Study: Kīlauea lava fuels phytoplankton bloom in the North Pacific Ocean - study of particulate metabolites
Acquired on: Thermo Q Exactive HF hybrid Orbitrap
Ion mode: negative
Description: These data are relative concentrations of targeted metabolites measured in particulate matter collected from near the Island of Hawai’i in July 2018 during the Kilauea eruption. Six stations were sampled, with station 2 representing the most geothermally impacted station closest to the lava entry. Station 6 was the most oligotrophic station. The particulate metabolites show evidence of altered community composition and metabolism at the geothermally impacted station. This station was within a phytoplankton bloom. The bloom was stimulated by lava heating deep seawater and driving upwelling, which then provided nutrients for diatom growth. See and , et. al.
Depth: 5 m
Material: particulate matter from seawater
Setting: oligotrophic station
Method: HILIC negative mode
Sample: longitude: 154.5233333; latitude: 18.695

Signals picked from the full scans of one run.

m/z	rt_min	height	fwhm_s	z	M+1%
161.833	0.07	5.7e4	5	-	-
127.039	0.11	9.1e4	5	-	-
138.030	0.13	3.5e5	6	-	-
112.998	0.13	3.3e5	8	-	-
101.023	0.13	3.1e5	5	-	-
94.004	0.13	3.0e5	6	-	-
111.008	0.13	3.0e5	4	-	-
139.003	0.13	3.0e5	5	-	-
88.003	0.13	2.9e5	6	-	-
115.039	0.13	2.9e5	4	-	-
112.003	0.13	2.7e5	3	-	-
122.024	0.13	2.6e5	5	-	-
69.008	0.13	2.4e5	4	-	-
112.014	0.13	2.3e5	4	-	-
300.980	0.13	2.1e5	6	-	-
89.023	0.13	2.0e5	7	-	-
113.023	0.13	1.9e5	6	-	-
140.009	0.13	1.8e5	4	-	-
229.073	0.13	1.7e5	6	-	-
129.055	0.13	1.7e5	7	-	-
136.014	0.13	1.6e5	4	-	-
224.038	0.13	1.3e5	10	-	-
198.023	0.13	1.2e5	9	-	-
152.035	0.13	9.4e4	13	-	-
87.044	0.15	3.5e5	110	-	-
92.049	0.15	3.3e5	15	-	-
84.950	0.15	2.0e5	6	-	-
101.982	0.15	1.2e5	4	-	-
112.985	0.15	9.4e4	4	-	-
117.091	0.15	9.0e4	66	-	-
129.091	0.16	1.1e5	21	-	-
135.035	0.16	7.9e4	14	-	-
178.843	0.18	1.6e5	8	-	-
217.854	0.18	1.2e5	10	-	-
180.841	0.19	1.5e5	12	-	-
199.170	0.19	1.2e5	16	-	-
61.010	0.19	1.1e5	9	-	-
211.282	0.21	1.5e5	20	-	-
283.638	0.21	1.4e5	39	-	-
212.872	0.21	1.3e5	14	-	-
